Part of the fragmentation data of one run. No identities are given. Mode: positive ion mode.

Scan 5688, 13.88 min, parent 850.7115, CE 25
mz[850.7111]=999 mz[184.0740]=83 mz[520.4498]=23 mz[368.2658]=21 mz[654.7980]=21 mz[677.4754]=21 mz[139.8595]=19 mz[95.9258]=18

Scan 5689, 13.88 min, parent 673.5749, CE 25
mz[259.0551]=999 mz[239.1321]=921 mz[110.1065]=890

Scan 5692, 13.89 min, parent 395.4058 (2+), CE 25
mz[386.8922]=999 mz[395.4056]=852 mz[387.3938]=227 mz[337.8494]=58 mz[732.7432]=45 mz[338.3515]=44 mz[522.5967]=39 mz[123.0917]=30 mz[715.8867]=27 mz[97.4820]=26 mz[565.6357]=25 mz[287.9236]=25 mz[572.3240]=24 mz[83.4090]=24 mz[84.6634]=24 mz[166.3847]=21 mz[512.1495]=21 mz[103.2603]=21

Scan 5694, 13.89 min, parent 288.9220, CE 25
mz[90.9773]=999 mz[220.9348]=392 mz[97.4843]=56 mz[110.6267]=36 mz[76.3255]=35 mz[176.5913]=31

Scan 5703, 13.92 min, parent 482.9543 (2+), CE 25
mz[825.7643]=999 mz[140.1435]=688 mz[482.9547]=387 mz[826.7650]=205 mz[97.4819]=75 mz[91.7520]=64 mz[413.3864]=54 mz[825.6070]=44 mz[426.3926]=42 mz[284.1804]=36 mz[141.1474]=30 mz[783.7238]=29 mz[887.4045]=26 mz[152.2568]=26 mz[91.7468]=26 mz[276.8833]=23 mz[79.5933]=22 mz[450.2149]=22

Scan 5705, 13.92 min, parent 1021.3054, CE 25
mz[359.3876]=999 mz[455.6616]=940 mz[248.0688]=818 mz[121.0281]=816 mz[191.1177]=805

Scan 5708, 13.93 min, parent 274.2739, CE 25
mz[274.2743]=999 mz[228.2751]=23

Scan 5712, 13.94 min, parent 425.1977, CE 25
mz[88.1126]=999 mz[90.9773]=704 mz[220.9331]=652 mz[288.9210]=373 mz[250.1914]=291

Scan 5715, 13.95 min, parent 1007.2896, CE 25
mz[719.1015]=999 mz[403.4549]=978 mz[531.9305]=876 mz[301.0731]=865 mz[368.3921]=816

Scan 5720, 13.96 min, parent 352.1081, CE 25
mz[102.1283]=999 mz[183.9951]=44 mz[90.0303]=37 mz[107.9953]=33

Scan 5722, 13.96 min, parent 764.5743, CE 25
mz[102.1283]=999 mz[97.4853]=47 mz[97.4789]=47 mz[288.9229]=22 mz[114.6322]=22 mz[75.2427]=20

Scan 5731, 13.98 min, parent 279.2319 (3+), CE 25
mz[80.9486]=999 mz[279.2320]=905 mz[97.4807]=388 mz[149.0238]=292 mz[121.1016]=191 mz[141.1279]=173 mz[95.0863]=158 mz[109.1019]=142 mz[243.2111]=125 mz[261.2204]=122 mz[90.9771]=121 mz[605.6830]=111 mz[147.1174]=103 mz[261.1863]=89 mz[149.1326]=89 mz[79.0552]=88 mz[260.7307]=85 mz[230.3300]=83

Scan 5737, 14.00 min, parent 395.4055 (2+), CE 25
mz[386.8924]=999 mz[395.4057]=884 mz[387.3929]=264 mz[337.8484]=68 mz[97.4816]=58 mz[732.7469]=44 mz[372.8760]=33 mz[715.7150]=31 mz[123.0923]=28 mz[240.7558]=25 mz[367.0160]=24 mz[629.0226]=24 mz[252.5574]=23 mz[388.2887]=22 mz[310.3234]=22 mz[78.8024]=21

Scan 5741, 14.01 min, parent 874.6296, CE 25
mz[874.6258]=999 mz[184.0735]=365 mz[167.9799]=100 mz[185.0774]=70 mz[441.2383]=66 mz[506.2654]=56 mz[185.9910]=44 mz[689.6475]=43 mz[413.3397]=42 mz[592.3717]=31 mz[527.3485]=24 mz[831.5750]=24 mz[327.2317]=20 mz[463.2203]=18 mz[332.0374]=17 mz[86.0974]=16 mz[346.8769]=15 mz[186.0781]=15

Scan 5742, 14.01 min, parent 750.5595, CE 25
mz[88.1128]=999 mz[133.8302]=49 mz[700.4672]=49 mz[186.9269]=47 mz[646.7640]=45 mz[260.0164]=45 mz[584.6206]=45 mz[177.2067]=45 mz[217.2647]=44

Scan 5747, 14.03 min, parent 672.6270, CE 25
mz[672.6271]=999 mz[168.1531]=6

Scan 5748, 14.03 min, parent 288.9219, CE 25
mz[90.9774]=999 mz[220.9341]=330 mz[97.4828]=202 mz[131.1951]=49 mz[93.3459]=45 mz[75.2449]=43 mz[109.6077]=40 mz[129.4846]=39

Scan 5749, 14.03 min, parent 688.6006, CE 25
mz[688.5983]=999 mz[133.0866]=272 mz[89.0604]=200 mz[454.3666]=153

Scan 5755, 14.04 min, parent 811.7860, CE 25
mz[811.7863]=999 mz[354.2856]=29 mz[180.8145]=29 mz[473.4955]=28

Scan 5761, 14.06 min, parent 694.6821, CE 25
mz[264.2686]=999 mz[632.6347]=329 mz[252.2689]=100 mz[282.2796]=100 mz[614.6182]=66 mz[264.2387]=37 mz[230.1171]=30 mz[551.3260]=29 mz[115.9030]=28 mz[579.5342]=27 mz[484.8145]=27 mz[139.9050]=22

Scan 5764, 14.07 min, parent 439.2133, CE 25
mz[102.1283]=999 mz[88.1126]=363 mz[168.1196]=61 mz[93.0710]=61

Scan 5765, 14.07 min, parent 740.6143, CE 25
mz[672.6277]=999 mz[88.1126]=50 mz[401.7108]=40 mz[287.0847]=38

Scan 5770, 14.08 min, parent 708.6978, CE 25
mz[97.4814]=999 mz[467.5025]=743 mz[603.1524]=736 mz[115.8099]=714 mz[641.9489]=679 mz[97.5199]=665 mz[202.7455]=648 mz[171.5643]=598

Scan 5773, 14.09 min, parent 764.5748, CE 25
mz[102.1283]=999 mz[350.1153]=23 mz[355.9471]=22 mz[445.2852]=22

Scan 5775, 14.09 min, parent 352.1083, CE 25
mz[102.1283]=999 mz[299.1537]=31 mz[184.2355]=27

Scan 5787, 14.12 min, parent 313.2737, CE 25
mz[313.2733]=999 mz[95.0864]=508 mz[271.2279]=491 mz[81.0707]=419 mz[218.2027]=390 mz[122.8510]=366 mz[118.9495]=333 mz[108.9610]=309 mz[106.9128]=286

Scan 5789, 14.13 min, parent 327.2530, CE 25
mz[327.2517]=999 mz[95.0861]=577 mz[127.1118]=559 mz[109.1017]=487 mz[89.0603]=442 mz[133.0862]=321 mz[271.2263]=321 mz[83.0863]=288 mz[97.1015]=270 mz[80.9487]=262 mz[111.1175]=231

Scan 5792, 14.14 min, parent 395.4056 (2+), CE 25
mz[386.8919]=999 mz[395.4058]=877 mz[387.3931]=271 mz[337.8489]=104 mz[732.7414]=62 mz[97.4799]=53 mz[522.5959]=52 mz[715.7155]=31 mz[358.3638]=29 mz[168.1137]=26 mz[103.4961]=24 mz[97.4852]=23 mz[105.7543]=23 mz[139.1305]=23 mz[82.7813]=22 mz[123.0913]=22 mz[75.0255]=22 mz[81.5882]=22

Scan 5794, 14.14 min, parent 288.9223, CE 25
mz[90.9773]=999 mz[220.9342]=388 mz[97.4798]=105 mz[164.4965]=44 mz[140.9699]=35 mz[153.3087]=35 mz[127.7757]=33

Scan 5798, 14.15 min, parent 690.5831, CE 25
mz[81.0705]=999 mz[109.1017]=951 mz[570.5449]=833 mz[163.1485]=745 mz[149.1327]=634 mz[191.1793]=615 mz[219.1383]=572 mz[135.0807]=524 mz[135.1174]=502 mz[592.5334]=501 mz[191.1066]=486 mz[177.1898]=463 mz[123.1165]=460 mz[478.6846]=413

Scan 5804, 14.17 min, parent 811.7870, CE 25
mz[811.7850]=999 mz[184.0731]=34 mz[354.3446]=23 mz[555.2533]=19 mz[331.9391]=19 mz[126.8875]=18 mz[146.9327]=17 mz[331.8982]=17

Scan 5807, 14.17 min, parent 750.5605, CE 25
mz[88.1128]=999 mz[216.9243]=50 mz[682.0799]=49 mz[242.2452]=47 mz[218.2704]=46 mz[314.3723]=44

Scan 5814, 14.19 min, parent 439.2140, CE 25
mz[102.1283]=999 mz[88.1128]=416 mz[138.1741]=53 mz[368.1850]=47

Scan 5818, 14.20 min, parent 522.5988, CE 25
mz[522.6001]=999 mz[257.0031]=44 mz[242.1339]=36 mz[210.0676]=34

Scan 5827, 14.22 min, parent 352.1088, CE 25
mz[102.1283]=999 mz[97.4817]=104

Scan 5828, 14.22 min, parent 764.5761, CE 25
mz[102.1283]=999 mz[600.4177]=31 mz[590.7037]=30 mz[749.5003]=27 mz[230.8989]=24

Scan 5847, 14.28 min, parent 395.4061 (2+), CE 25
mz[395.4057]=999 mz[386.8924]=987 mz[387.3945]=242 mz[337.8509]=82 mz[97.4802]=54 mz[358.3671]=31 mz[733.7419]=30 mz[121.5801]=28 mz[732.7596]=28 mz[360.3773]=26 mz[77.1154]=26 mz[748.9562]=26 mz[134.2593]=26 mz[338.3491]=26 mz[549.6868]=25 mz[581.6070]=25 mz[781.5481]=24 mz[676.2734]=24

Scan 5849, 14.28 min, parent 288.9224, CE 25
mz[90.9773]=999 mz[220.9348]=482 mz[97.4822]=122 mz[104.5888]=30 mz[220.9136]=27

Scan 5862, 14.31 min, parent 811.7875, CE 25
mz[811.7850]=999 mz[547.9640]=32 mz[88.8606]=29 mz[554.4362]=26 mz[184.0743]=25

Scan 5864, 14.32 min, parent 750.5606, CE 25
mz[88.1128]=999 mz[277.2733]=54 mz[738.2034]=51 mz[363.8007]=47 mz[349.6763]=47

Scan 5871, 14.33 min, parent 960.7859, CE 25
mz[960.7839]=999 mz[106.7546]=48 mz[97.4849]=14 mz[97.4801]=14 mz[199.7695]=8

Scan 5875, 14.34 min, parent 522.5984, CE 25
mz[522.5984]=999 mz[97.4804]=54 mz[97.4858]=38 mz[382.5625]=29 mz[76.3615]=25

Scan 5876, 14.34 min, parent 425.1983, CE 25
mz[88.1127]=999 mz[220.9348]=551 mz[288.9208]=372 mz[157.8581]=327 mz[102.1280]=325 mz[406.4395]=306 mz[90.9773]=299 mz[400.7644]=296 mz[406.0365]=278 mz[81.9257]=256

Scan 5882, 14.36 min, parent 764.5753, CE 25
mz[102.1283]=999 mz[239.0577]=21 mz[318.3909]=20

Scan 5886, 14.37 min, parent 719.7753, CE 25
mz[719.7751]=999 mz[198.1855]=371 mz[522.5969]=261 mz[125.1075]=98 mz[595.6378]=87 mz[184.0736]=63 mz[79.9748]=52 mz[594.6320]=52 mz[406.0675]=42 mz[154.8363]=40

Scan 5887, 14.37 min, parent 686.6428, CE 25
mz[686.6415]=999 mz[288.9220]=77 mz[359.0292]=38 mz[412.3344]=35 mz[396.6761]=34 mz[107.8693]=34 mz[158.2032]=31 mz[200.1330]=28 mz[244.8106]=27

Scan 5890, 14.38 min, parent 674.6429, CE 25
mz[674.6426]=999 mz[674.8809]=6

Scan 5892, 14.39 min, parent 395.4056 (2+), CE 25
mz[395.4057]=999 mz[386.8921]=882 mz[387.3952]=292 mz[97.4837]=143 mz[337.8504]=104 mz[97.4776]=52 mz[732.7399]=36 mz[123.0918]=33 mz[522.5935]=31 mz[637.1274]=29 mz[425.5498]=29 mz[229.8234]=27 mz[149.4411]=26 mz[528.5496]=25 mz[215.8269]=25 mz[194.1295]=25 mz[605.5584]=25 mz[216.8671]=24

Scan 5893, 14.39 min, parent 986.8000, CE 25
mz[986.7997]=999 mz[429.3853]=9 mz[386.8286]=9 mz[262.7373]=8 mz[181.0914]=8

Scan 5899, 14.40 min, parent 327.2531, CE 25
mz[127.1117]=999 mz[327.2508]=995 mz[89.0605]=648 mz[97.1016]=449 mz[81.0706]=389 mz[76.0391]=386 mz[135.1165]=378 mz[109.1014]=373 mz[123.1175]=370 mz[133.0862]=367 mz[271.2247]=356 mz[114.9224]=355 mz[153.0621]=349

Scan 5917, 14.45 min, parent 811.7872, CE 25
mz[811.7851]=999 mz[184.0734]=28 mz[805.7241]=28 mz[572.0891]=28 mz[459.4840]=26 mz[195.0695]=23

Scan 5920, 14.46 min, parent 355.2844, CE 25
mz[355.2834]=999 mz[97.4824]=522 mz[331.5392]=126 mz[230.9657]=112 mz[174.8378]=112 mz[219.7033]=111 mz[81.6716]=104 mz[90.6280]=104 mz[249.4297]=101

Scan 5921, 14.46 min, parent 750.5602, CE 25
mz[88.1128]=999 mz[579.9084]=90 mz[199.1622]=52 mz[221.1270]=40 mz[336.9031]=39

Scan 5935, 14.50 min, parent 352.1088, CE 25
mz[102.1283]=999 mz[230.7736]=25 mz[147.9973]=23 mz[279.3055]=22 mz[128.1577]=21

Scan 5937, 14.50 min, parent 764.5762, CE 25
mz[102.1283]=999 mz[750.4895]=24

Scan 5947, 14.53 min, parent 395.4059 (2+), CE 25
mz[395.4059]=999 mz[386.8925]=851 mz[387.3945]=224 mz[97.4835]=71 mz[337.8499]=67 mz[732.7423]=58 mz[522.5950]=51 mz[116.9260]=30 mz[149.7139]=28 mz[200.4356]=23

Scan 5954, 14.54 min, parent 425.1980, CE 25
mz[88.1125]=999 mz[90.9772]=375 mz[97.4823]=353 mz[220.9354]=301 mz[122.2256]=262 mz[175.4061]=235 mz[125.2657]=233

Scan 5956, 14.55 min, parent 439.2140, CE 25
mz[102.1283]=999 mz[88.1128]=439 mz[76.9123]=48 mz[240.9518]=45

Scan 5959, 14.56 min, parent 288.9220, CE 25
mz[90.9773]=999 mz[220.9348]=384 mz[97.4851]=59 mz[118.4905]=26 mz[179.3287]=25

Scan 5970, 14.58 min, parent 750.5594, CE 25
mz[88.1128]=999 mz[97.4834]=88 mz[625.3550]=43 mz[81.6891]=41 mz[192.2907]=36

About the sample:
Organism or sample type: Homo sapiens
MS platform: Thermo Q Exactive Orbitrap
Sample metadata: blank or medium control
Sample: material: renal cancer cells; extract: methanol-chloroform lipid extraction; medium: DMEM with 10% fetal bovine serum; genotype: control shRNA (shNC); strain: RCC4; method: positive ion mode
Project: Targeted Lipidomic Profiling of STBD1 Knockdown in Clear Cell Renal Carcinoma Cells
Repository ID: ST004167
